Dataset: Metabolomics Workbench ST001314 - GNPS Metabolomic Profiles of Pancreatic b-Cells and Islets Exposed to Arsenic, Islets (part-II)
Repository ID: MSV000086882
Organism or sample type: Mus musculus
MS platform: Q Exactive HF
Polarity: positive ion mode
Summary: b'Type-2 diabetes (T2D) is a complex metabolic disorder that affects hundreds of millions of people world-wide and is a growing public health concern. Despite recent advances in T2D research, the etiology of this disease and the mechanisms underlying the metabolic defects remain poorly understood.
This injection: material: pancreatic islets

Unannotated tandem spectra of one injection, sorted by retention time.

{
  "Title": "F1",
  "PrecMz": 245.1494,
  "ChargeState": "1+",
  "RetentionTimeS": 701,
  "msms": [[83.0853, 4], [157.0972, 8], [164.1512, 9], [181.1779, 15], [182.1626, 5], [183.9117, 33], [185.9279, 4], [199.1891, 4], [199.9436, 10], [201.9225, 13], [203.9389, 5], [209.1729, 4], [213.9584, 11], [217.9537, 20], [227.1828, 100], [231.0467, 5], [231.9677, 10], [245.1496, 99]]
}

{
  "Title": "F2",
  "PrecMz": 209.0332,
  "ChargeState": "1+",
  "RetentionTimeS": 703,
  "msms": [[84.9596, 100], [98.9865, 5], [102.9701, 14], [144.9896, 8], [162.9963, 24], [177.0084, 5]]
}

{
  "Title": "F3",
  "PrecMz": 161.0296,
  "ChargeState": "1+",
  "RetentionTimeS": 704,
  "msms": [[96.9376, 17], [113.0189, 14], [114.9482, 11], [115.0145, 100], [119.0161, 7], [119.9513, 4], [127.0345, 43], [129.0302, 99], [132.9586, 16], [133.0249, 20], [146.9724, 16], [147.0156, 10], [147.0411, 13], [159.0130, 8]]
}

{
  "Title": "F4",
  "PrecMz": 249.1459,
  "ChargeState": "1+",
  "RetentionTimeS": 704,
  "msms": [[84.9598, 6], [156.8903, 3], [174.9007, 7], [190.1262, 4], [192.9116, 8], [202.8959, 8], [203.0252, 7], [204.9893, 3], [217.1200, 52], [217.1647, 4], [219.7832, 3], [220.9061, 29], [220.9876, 4], [221.0317, 4], [234.9214, 4], [235.9973, 3], [238.9171, 6], [249.1483, 100]]
}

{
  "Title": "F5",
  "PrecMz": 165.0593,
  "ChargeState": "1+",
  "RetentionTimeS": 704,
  "msms": [[84.9597, 100], [102.9702, 15], [104.9481, 12], [106.9637, 13], [116.9858, 7], [120.0200, 14], [120.9807, 6], [121.0164, 7], [134.9964, 7]]
}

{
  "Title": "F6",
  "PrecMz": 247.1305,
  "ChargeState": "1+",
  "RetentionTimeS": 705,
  "msms": [[84.9594, 40], [158.9277, 40], [176.9378, 23], [182.9023, 23], [183.9114, 10], [184.9138, 17], [186.9259, 13], [189.0169, 13], [200.9441, 19], [203.0327, 10], [204.9329, 28], [214.9166, 12], [218.9536, 16], [219.0240, 29], [222.9439, 10], [232.9271, 79], [233.0439, 28], [247.1281, 100]]
}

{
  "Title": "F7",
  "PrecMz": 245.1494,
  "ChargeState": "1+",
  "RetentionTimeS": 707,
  "msms": [[84.9596, 3], [157.0972, 9], [183.9118, 28], [185.9278, 4], [198.9843, 4], [199.9432, 10], [201.9223, 15], [203.9378, 6], [213.0416, 2], [213.9590, 9], [217.0331, 2], [217.9540, 18], [219.9327, 4], [227.1815, 3], [227.9742, 2], [231.0497, 5], [231.9686, 11], [245.1500, 100]]
}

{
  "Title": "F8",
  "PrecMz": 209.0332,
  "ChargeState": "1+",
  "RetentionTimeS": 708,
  "msms": [[84.9596, 100], [98.9866, 5], [102.9702, 16], [120.9809, 4], [144.9851, 8], [162.9965, 26], [177.0073, 6]]
}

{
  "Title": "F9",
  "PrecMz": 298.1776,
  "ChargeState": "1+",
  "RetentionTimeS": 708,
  "msms": [[266.1436, 16], [282.1377, 8], [284.1532, 100], [285.1575, 7]]
}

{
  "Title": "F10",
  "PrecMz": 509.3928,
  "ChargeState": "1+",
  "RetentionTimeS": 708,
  "msms": [[250.1777, 99], [251.1822, 5], [282.2036, 100], [283.2083, 8]]
}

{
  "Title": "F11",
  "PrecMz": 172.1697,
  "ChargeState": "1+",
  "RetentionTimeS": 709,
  "msms": [[80.9450, 5], [96.9625, 11], [116.9660, 11], [130.9817, 14], [144.9973, 8], [156.9972, 6], [158.0170, 14], [159.0129, 100], [172.1699, 8]]
}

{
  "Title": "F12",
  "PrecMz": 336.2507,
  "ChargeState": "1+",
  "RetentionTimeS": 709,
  "msms": [[135.1171, 2], [165.0490, 2], [218.8676, 10], [220.8860, 2], [258.8639, 2], [272.1029, 2], [284.1507, 3], [290.1128, 11], [291.1214, 2], [301.1360, 2], [304.1383, 5], [308.1190, 12], [308.8942, 7], [309.1207, 2], [322.1490, 30], [322.9175, 2], [323.1522, 4], [336.2515, 100]]
}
